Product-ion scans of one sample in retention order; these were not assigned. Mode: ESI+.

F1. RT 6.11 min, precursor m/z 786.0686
184.0734 <55>; 185.0765 <10>; 783.5738 <100>

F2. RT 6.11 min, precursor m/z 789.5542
184.0727 <18>; 185.0742 <4>; 186.0760 <2>; 369.3481 <3>; 648.5059 <5>
781.0524 <3>; 783.5703 <100>; 785.5818 <18>; 786.5078 <3>; 786.5933 <35>

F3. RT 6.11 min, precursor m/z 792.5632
184.0722 <20>; 370.3557 <11>; 404.3930 <5>; 603.5331 <44>; 648.5037 <10>
733.4769 <7>; 734.5579 <17>; 756.5557 <6>; 775.5559 <8>; 783.5710 <86>
785.5763 <23>; 786.5920 <32>; 789.5504 <31>; 792.5520 <100>

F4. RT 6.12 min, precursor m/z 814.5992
184.0729 <19>; 599.5031 <3>; 621.4842 <12>; 673.5175 <5>; 745.4785 <10>
756.5523 <11>; 794.5682 <62>; 804.5519 <100>; 804.6553 <2>; 806.5641 <33>

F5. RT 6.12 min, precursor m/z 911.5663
184.0726 <29>; 621.4810 <12>; 629.5528 <6>; 673.5142 <11>; 745.4791 <10>
756.5576 <31>; 794.5657 <55>; 804.5504 <97>; 804.6055 <9>; 805.6371 <5>
806.5682 <100>; 814.5746 <68>; 829.5410 <8>; 911.5614 <20>

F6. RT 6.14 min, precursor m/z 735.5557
124.9997 <2>; 184.0730 <77>; 185.0765 <7>; 186.0766 <6>; 732.5513 <85>
735.5621 <100>

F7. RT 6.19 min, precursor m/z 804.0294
124.9991 <2>; 184.0723 <100>; 185.0762 <8>; 599.5020 <4>; 621.4857 <30>
745.4772 <34>; 758.5693 <4>; 782.5681 <68>; 783.5723 <90>; 784.5739 <43>
785.5753 <4>

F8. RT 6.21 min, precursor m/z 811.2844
184.0726 <100>; 185.0760 <33>; 186.0772 <28>; 187.0798 <6>; 621.4847 <6>
745.4749 <6>; 782.5696 <16>; 783.5695 <12>; 784.5750 <6>; 804.5513 <38>
806.5669 <16>; 807.5689 <12>; 808.5761 <6>

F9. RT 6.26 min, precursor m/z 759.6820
86.0973 <3>; 124.9998 <7>; 184.0729 <100>; 184.8503 <3>; 184.8636 <3>
184.9600 <6>; 185.0753 <31>; 496.3386 <2>; 497.3429 <3>; 757.1432 <14>

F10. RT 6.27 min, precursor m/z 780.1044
124.9995 <4>; 184.0731 <89>; 185.0759 <18>; 597.4835 <6>; 721.4761 <7>
758.5681 <41>; 759.5721 <100>; 760.5760 <33>; 761.5793 <4>

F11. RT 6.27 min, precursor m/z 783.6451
86.0976 <3>; 124.9999 <7>; 184.0731 <100>; 184.8505 <3>; 184.8647 <2>
184.9604 <6>; 185.0755 <33>; 496.3393 <2>; 497.3413 <3>; 781.0653 <16>

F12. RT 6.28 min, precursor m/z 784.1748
124.9996 <4>; 184.0730 <100>; 185.0760 <28>; 186.0776 <7>; 782.0588 <4>

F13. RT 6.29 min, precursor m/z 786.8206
124.9988 <3>; 184.0732 <100>; 185.0762 <44>; 186.0775 <40>; 187.0804 <8>
784.0678 <5>

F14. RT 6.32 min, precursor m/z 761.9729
124.9991 <4>; 184.0730 <100>; 185.0759 <37>; 186.0771 <27>; 187.0802 <4>
756.5520 <5>; 759.1393 <3>

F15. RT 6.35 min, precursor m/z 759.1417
86.0976 <4>; 124.9998 <10>; 184.0731 <100>; 184.8506 <3>; 184.8647 <3>
184.9604 <6>; 185.0755 <24>; 496.3388 <3>; 756.1378 <3>; 757.1408 <9>

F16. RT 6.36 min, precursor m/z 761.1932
124.9993 <3>; 184.0735 <100>; 185.0764 <31>; 186.0777 <18>; 759.1411 <3>
759.5720 <5>

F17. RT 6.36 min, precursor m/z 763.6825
184.0734 <37>; 185.0765 <15>; 186.0773 <12>; 187.0814 <2>; 579.5349 <4>
623.5032 <11>; 760.5769 <22>; 761.5781 <100>

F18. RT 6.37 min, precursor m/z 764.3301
579.5342 <60>; 623.5035 <100>; 761.5801 <2>

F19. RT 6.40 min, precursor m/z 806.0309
184.0734 <100>; 579.5359 <85>; 623.5023 <5>; 747.4945 <7>; 751.5464 <3>
768.5795 <6>; 784.5885 <9>; 785.5881 <14>; 786.5927 <6>; 803.9887 <3>

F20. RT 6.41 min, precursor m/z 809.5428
86.0975 <2>; 124.9998 <5>; 184.0731 <100>; 184.9605 <4>; 185.0758 <27>
806.9960 <13>

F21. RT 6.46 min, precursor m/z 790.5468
184.0731 <69>; 185.0759 <3>; 550.3311 <2>; 649.5192 <100>; 787.5936 <39>
788.0453 <3>

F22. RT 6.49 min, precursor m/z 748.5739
184.0732 <31>; 185.0756 <6>; 186.0772 <2>; 361.2752 <1>; 607.5093 <1>
746.5692 <47>; 748.5763 <100>

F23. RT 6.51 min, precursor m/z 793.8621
184.0735 <77>; 185.0768 <14>; 186.0780 <4>; 652.5387 <5>; 784.5865 <89>
785.5907 <100>; 786.5927 <62>

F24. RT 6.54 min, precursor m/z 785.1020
86.0977 <2>; 125.0000 <6>; 184.0734 <100>; 184.9607 <3>; 185.0761 <15>
782.5687 <3>; 783.0720 <6>

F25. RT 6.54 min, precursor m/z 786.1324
124.9996 <3>; 184.0734 <100>; 185.0764 <23>; 186.0778 <5>; 784.0698 <3>

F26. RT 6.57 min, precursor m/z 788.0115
125.0003 <3>; 184.0734 <96>; 185.0768 <23>; 186.0777 <15>; 772.5862 <100>

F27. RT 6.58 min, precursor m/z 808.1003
86.0979 <3>; 125.0004 <7>; 184.0737 <100>; 184.8518 <3>; 184.8637 <4>
184.9606 <7>; 185.0664 <7>; 185.1678 <5>; 496.3412 <5>; 552.3447 <3>
625.5191 <2>; 787.5956 <3>; 805.9994 <22>

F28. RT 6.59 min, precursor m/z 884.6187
184.0737 <52>; 834.6006 <99>; 884.6166 <100>

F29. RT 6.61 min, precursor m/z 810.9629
125.0000 <5>; 184.0734 <100>; 185.0762 <15>; 186.0777 <5>; 792.5896 <4>
808.0031 <5>

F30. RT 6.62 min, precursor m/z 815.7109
184.0731 <54>; 185.0757 <12>; 186.0766 <3>; 811.6016 <100>

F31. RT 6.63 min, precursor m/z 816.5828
184.0725 <27>; 675.5338 <5>; 756.5444 <2>; 758.5694 <12>; 782.5639 <1>
806.5726 <1>; 808.5830 <48>; 811.6038 <15>; 816.5886 <100>

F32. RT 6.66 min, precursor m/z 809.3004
124.9996 <3>; 184.0734 <100>; 185.0764 <23>; 806.9946 <9>

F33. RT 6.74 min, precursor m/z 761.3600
86.0975 <4>; 124.9998 <9>; 184.0729 <100>; 184.8504 <3>; 184.8622 <4>
184.9594 <7>; 185.0750 <28>; 496.3390 <3>; 497.3423 <3>; 578.5199 <2>
758.5716 <2>; 759.1514 <17>

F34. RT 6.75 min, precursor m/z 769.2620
184.0734 <61>; 185.0761 <4>; 627.5334 <2>; 628.5394 <4>; 760.5859 <100>
761.5886 <29>

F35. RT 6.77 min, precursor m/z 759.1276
125.0000 <2>; 184.0731 <100>; 185.0755 <9>; 361.2733 <31>; 364.2610 <15>
583.5065 <11>; 724.5280 <72>; 757.1465 <2>

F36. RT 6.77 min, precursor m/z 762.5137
124.9996 <4>; 184.0731 <100>; 185.0759 <42>; 186.0776 <21>; 759.5720 <6>
760.1479 <10>

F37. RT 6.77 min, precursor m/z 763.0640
124.9994 <3>; 184.0734 <100>; 185.0764 <29>; 186.0777 <14>

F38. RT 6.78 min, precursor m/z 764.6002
124.9990 <1>; 184.0730 <25>; 185.0761 <10>; 186.0777 <10>; 187.0810 <2>
579.5325 <3>; 764.5975 <100>

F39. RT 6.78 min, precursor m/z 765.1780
184.0730 <100>; 185.0753 <40>; 186.0770 <51>; 187.0811 <14>; 188.0791 <3>
579.5327 <22>; 580.5359 <12>; 623.5010 <3>; 762.1516 <4>; 763.5936 <77>

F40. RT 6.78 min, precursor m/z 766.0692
184.0726 <54>; 185.0753 <25>; 186.0775 <22>; 186.0954 <3>; 187.0806 <9>
313.2716 <5>; 339.2874 <4>; 579.5361 <12>; 580.5334 <17>; 581.5277 <6>
625.5197 <100>; 763.5993 <34>; 764.4542 <3>; 764.5399 <9>

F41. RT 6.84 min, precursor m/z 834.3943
124.9995 <4>; 184.0731 <100>; 184.9603 <2>; 524.3699 <3>; 651.5309 <3>
792.5776 <3>; 831.9254 <13>

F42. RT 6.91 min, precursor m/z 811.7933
86.0975 <3>; 125.0001 <7>; 184.0732 <100>; 184.8510 <2>; 184.8642 <2>
184.9605 <5>; 185.0757 <28>; 524.3707 <2>; 525.3740 <3>; 809.0060 <15>

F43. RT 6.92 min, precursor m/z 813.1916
124.9996 <3>; 184.0737 <100>; 185.0768 <26>; 186.0779 <13>; 811.0081 <3>
811.6041 <12>

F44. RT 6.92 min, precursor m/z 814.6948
184.0732 <100>; 185.0763 <36>; 186.0775 <29>; 187.0807 <7>; 812.6072 <30>

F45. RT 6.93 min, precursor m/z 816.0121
184.0730 <100>; 185.0761 <38>; 186.0775 <40>; 187.0824 <10>; 786.6035 <12>
787.6029 <9>; 810.6055 <12>; 811.5979 <12>; 812.0024 <5>; 812.6031 <6>
813.6053 <27>

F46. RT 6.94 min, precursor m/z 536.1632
149.0446 <6>; 167.0552 <10>; 223.0637 <3>; 225.0429 <3>; 239.0948 <6>
281.0512 <10>; 283.0291 <4>; 299.0622 <95>; 344.9775 <15>; 359.0285 <12>
415.0378 <22>; 503.1080 <31>; 519.1390 <26>; 536.1653 <100>

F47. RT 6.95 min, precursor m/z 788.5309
124.9999 <4>; 184.0735 <100>; 185.0763 <43>; 186.0781 <19>; 786.0831 <11>

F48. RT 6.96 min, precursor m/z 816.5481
124.9993 <2>; 184.0735 <66>; 185.0763 <22>; 186.0779 <12>; 788.6058 <100>

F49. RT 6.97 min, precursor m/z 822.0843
184.0728 <100>; 185.0757 <10>; 627.5286 <6>; 649.5214 <8>; 650.5208 <6>
774.5194 <7>; 786.5995 <5>; 787.6048 <6>; 788.6084 <23>; 808.5823 <5>
810.6019 <32>; 811.6035 <31>; 812.6123 <9>; 816.6277 <95>

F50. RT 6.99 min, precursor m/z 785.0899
184.0729 <58>; 185.0762 <4>; 774.6001 <100>

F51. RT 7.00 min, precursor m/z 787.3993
86.0977 <3>; 124.9998 <7>; 184.0731 <100>; 184.8507 <2>; 184.8647 <3>
184.9602 <6>; 185.0755 <27>; 524.3706 <2>; 525.3735 <3>; 785.0825 <17>

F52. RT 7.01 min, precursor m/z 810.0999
124.9997 <5>; 184.0733 <100>; 184.9607 <5>; 524.3699 <4>; 789.6099 <3>
808.0060 <13>

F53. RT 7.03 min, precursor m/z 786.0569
86.0974 <3>; 124.9999 <7>; 184.0733 <100>; 184.8507 <3>; 184.8645 <4>
184.9603 <7>; 185.0661 <5>; 185.1669 <4>; 502.3291 <2>; 524.3704 <6>
603.5338 <2>; 784.0830 <18>

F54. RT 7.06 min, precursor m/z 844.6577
184.0734 <26>; 786.6002 <100>; 836.6179 <44>; 844.6529 <18>

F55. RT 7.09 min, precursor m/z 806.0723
184.0731 <19>; 341.3054 <14>; 627.5356 <100>; 768.5521 <39>

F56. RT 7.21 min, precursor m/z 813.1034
124.9996 <4>; 184.0731 <100>; 185.0758 <14>; 800.6162 <4>; 810.0080 <2>
811.0118 <5>

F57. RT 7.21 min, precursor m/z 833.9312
124.9993 <2>; 184.0733 <85>; 185.0761 <11>; 651.5311 <6>; 775.5241 <8>
812.6163 <35>; 813.6193 <100>; 814.6257 <4>

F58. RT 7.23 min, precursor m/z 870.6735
184.0725 <40>; 185.0757 <8>; 186.0766 <3>; 812.6142 <41>; 838.6224 <100>
870.6689 <8>

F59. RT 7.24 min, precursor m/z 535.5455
252.2684 <8>; 253.2708 <10>; 264.2683 <95>; 265.2719 <100>; 270.2779 <2>
282.2784 <13>; 283.2821 <13>; 505.5189 <5>; 517.5160 <24>

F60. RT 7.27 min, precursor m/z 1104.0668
184.0736 <38>; 534.5239 <18>; 552.5344 <9>; 836.6167 <100>; 1104.0654 <4>

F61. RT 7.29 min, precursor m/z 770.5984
184.0728 <29>; 185.0753 <1>; 629.5485 <40>; 759.6363 <2>; 760.5835 <32>
762.6016 <6>; 770.6017 <100>

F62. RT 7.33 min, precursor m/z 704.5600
184.0740 <5>; 287.2398 <3>; 337.2732 <19>; 339.2886 <2>; 361.2734 <4>
563.5399 <100>; 605.3154 <7>; 623.5041 <7>; 641.5146 <10>; 658.5387 <16>
704.5585 <83>

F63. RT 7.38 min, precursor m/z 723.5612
337.2735 <19>; 580.5379 <24>; 581.5411 <19>; 582.5433 <100>; 599.5024 <18>
617.5124 <14>; 634.5420 <14>; 723.5626 <72>

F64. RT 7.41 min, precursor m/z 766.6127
184.0725 <24>; 185.0762 <1>; 294.3145 <1>; 307.3007 <1>; 337.2734 <11>
389.3069 <1>; 392.2910 <5>; 587.5377 <4>; 625.5532 <2>; 710.5560 <1>
728.5577 <20>; 764.1606 <1>; 766.6102 <100>

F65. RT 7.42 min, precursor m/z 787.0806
124.9993 <2>; 184.0735 <100>; 185.0761 <10>; 766.6096 <15>

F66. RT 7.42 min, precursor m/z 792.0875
124.9993 <3>; 184.0732 <100>; 185.0762 <29>; 186.0776 <20>; 187.0811 <3>
786.6025 <22>; 786.6559 <14>; 787.6020 <49>; 789.1030 <3>

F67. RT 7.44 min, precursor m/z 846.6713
184.0728 <15>; 788.6171 <100>; 807.5748 <5>; 846.6646 <24>

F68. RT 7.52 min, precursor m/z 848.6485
184.0732 <21>; 665.5479 <1>; 789.5355 <1>; 789.6215 <2>; 790.6240 <16>
810.5984 <1>; 826.6318 <28>; 836.6157 <1>; 845.9368 <1>; 848.6546 <100>

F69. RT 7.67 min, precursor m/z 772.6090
184.0733 <16>; 327.0791 <2>; 383.1433 <6>; 439.2020 <21>; 495.2653 <80>
551.3271 <69>; 592.5933 <4>; 607.3904 <68>; 631.5659 <25>; 663.4513 <100>
680.4813 <6>; 754.6445 <14>; 772.6125 <97>

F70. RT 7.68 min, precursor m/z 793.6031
184.0722 <10>; 389.3044 <16>; 392.2921 <6>; 639.5713 <64>; 652.5792 <3>
780.5904 <100>

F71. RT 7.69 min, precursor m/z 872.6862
184.0726 <16>; 780.5834 <3>; 793.6335 <26>; 814.6329 <100>

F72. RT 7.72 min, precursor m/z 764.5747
102.1281 <5>; 184.0727 <17>; 185.0761 <5>; 579.5336 <9>; 580.5396 <6>
607.3897 <2>; 623.5775 <3>; 663.4518 <6>; 721.5051 <100>

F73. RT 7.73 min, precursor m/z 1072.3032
250.2522 <23>; 355.0704 <15>; 371.0995 <11>; 429.0891 <12>; 445.1211 <11>
572.5764 <14>; 590.5848 <47>; 664.4573 <7>; 711.5297 <7>; 752.6404 <100>
770.6009 <29>; 770.6436 <43>; 1037.2726 <7>; 1072.3042 <74>

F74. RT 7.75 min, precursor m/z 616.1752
149.0988 <3>; 163.1081 <3>; 165.0890 <21>; 173.1336 <3>; 177.0916 <4>
233.1474 <3>; 317.2475 <3>; 411.3520 <9>; 413.2676 <27>; 429.3726 <78>
557.1658 <28>; 616.1774 <100>

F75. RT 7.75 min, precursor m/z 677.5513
337.2740 <24>; 339.2876 <27>; 383.1432 <9>; 383.3301 <23>; 439.2000 <18>
495.2663 <74>; 551.3306 <51>; 601.5187 <68>; 607.3923 <54>; 616.1920 <7>
617.1801 <26>; 619.5250 <10>; 636.5574 <30>; 663.4542 <100>

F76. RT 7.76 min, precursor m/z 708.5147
337.2792 <13>; 339.2887 <16>; 383.3283 <39>; 439.2016 <18>; 495.2676 <40>
551.3251 <54>; 567.5662 <14>; 601.5204 <45>; 607.3915 <50>; 617.1753 <48>
636.5605 <35>; 663.4538 <100>; 677.5717 <13>; 708.5081 <35>

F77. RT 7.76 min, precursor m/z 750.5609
184.0744 <28>; 383.3286 <28>; 439.2022 <17>; 495.2668 <46>; 551.3326 <36>
567.5602 <17>; 601.5175 <19>; 607.3882 <36>; 617.1746 <38>; 636.5724 <22>
663.4589 <93>; 708.5114 <58>; 708.5806 <28>; 750.5621 <100>

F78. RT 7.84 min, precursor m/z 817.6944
184.0727 <9>; 185.0748 <2>; 626.5852 <21>; 668.5997 <4>; 750.5754 <36>
787.6680 <5>; 809.5771 <7>; 809.6481 <100>

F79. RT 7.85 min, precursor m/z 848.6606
184.0729 <22>; 652.5976 <11>; 776.5911 <16>; 790.6303 <25>; 835.6660 <49>
848.6539 <100>

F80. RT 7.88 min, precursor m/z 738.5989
135.1170 <3>; 147.1167 <4>; 161.1318 <3>; 243.2112 <3>; 317.2117 <9>
335.2214 <9>; 369.3516 <83>; 535.4144 <3>; 591.5706 <100>; 685.5568 <3>
703.5694 <7>; 721.5712 <3>; 732.5871 <77>; 738.6015 <45>

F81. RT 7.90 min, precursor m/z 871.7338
184.0730 <16>; 361.2731 <2>; 446.3377 <2>; 665.5863 <25>; 806.6292 <100>
812.5650 <3>; 813.6186 <5>; 813.6830 <57>; 871.7394 <12>

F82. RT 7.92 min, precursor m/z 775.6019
184.0730 <82>; 185.0757 <13>; 369.3526 <5>; 633.5829 <3>; 634.5854 <40>
700.5646 <5>; 715.4651 <2>; 718.5778 <100>; 758.6062 <2>; 773.1544 <5>

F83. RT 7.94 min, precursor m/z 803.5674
184.0730 <32>; 413.2661 <5>; 790.6310 <100>; 803.5770 <7>

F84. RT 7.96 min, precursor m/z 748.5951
184.0732 <33>; 186.0770 <3>; 313.2727 <4>; 337.2729 <7>; 339.2925 <15>
363.2895 <4>; 381.3490 <2>; 389.3079 <4>; 607.5649 <100>; 627.5421 <13>
645.5457 <6>; 645.5756 <3>; 662.5709 <20>

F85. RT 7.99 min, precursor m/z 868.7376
59.0618 <2>; 184.0727 <31>; 185.0752 <4>; 630.6160 <8>; 769.4747 <2>
769.5179 <4>; 792.6711 <16>; 810.5990 <53>; 810.6821 <4>; 811.6140 <2>
828.5807 <22>; 828.6487 <100>; 868.7323 <43>

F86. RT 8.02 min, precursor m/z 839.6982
146.9817 <2>; 184.0728 <32>; 185.0756 <2>; 634.5851 <4>; 655.5621 <3>
656.5674 <13>; 780.5572 <21>; 824.6508 <100>; 836.9415 <2>

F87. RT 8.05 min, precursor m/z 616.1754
313.2722 <47>; 339.2892 <48>; 369.3496 <4>; 557.1666 <6>; 576.5691 <6>
577.4553 <2>; 577.5186 <100>; 612.5538 <22>; 616.1740 <29>

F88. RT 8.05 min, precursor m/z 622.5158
236.2364 <4>; 252.2682 <5>; 264.2689 <60>; 265.2727 <4>; 282.2790 <8>
572.5761 <3>; 577.5151 <5>; 584.5786 <10>; 602.5844 <100>; 604.5912 <14>
616.1756 <4>; 616.5646 <3>; 620.5994 <16>; 622.5156 <10>

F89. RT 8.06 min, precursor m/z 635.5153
59.0620 <8>; 264.2677 <35>; 265.2698 <12>; 282.2769 <5>; 577.5234 <6>
584.5708 <13>; 602.5859 <100>; 604.5908 <33>; 616.1767 <8>; 620.6021 <27>
622.5100 <8>; 622.5349 <9>; 622.6051 <8>; 635.5179 <28>

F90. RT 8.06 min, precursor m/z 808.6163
184.0732 <51>; 625.5186 <3>; 667.6019 <18>; 749.5112 <4>; 801.6819 <100>

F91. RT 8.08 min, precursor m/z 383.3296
81.0723 <3>; 149.1314 <4>; 159.1151 <2>; 161.1340 <4>; 163.1515 <2>
175.1560 <8>; 203.1774 <4>; 205.1927 <3>; 273.2573 <4>; 282.1942 <4>
365.3166 <3>; 369.3494 <33>; 369.3683 <18>; 383.3291 <100>

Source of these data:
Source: Mus musculus
Treatment: maternal Western high-fat diet, no BPA
Time: 10 months
Material: plasma
Data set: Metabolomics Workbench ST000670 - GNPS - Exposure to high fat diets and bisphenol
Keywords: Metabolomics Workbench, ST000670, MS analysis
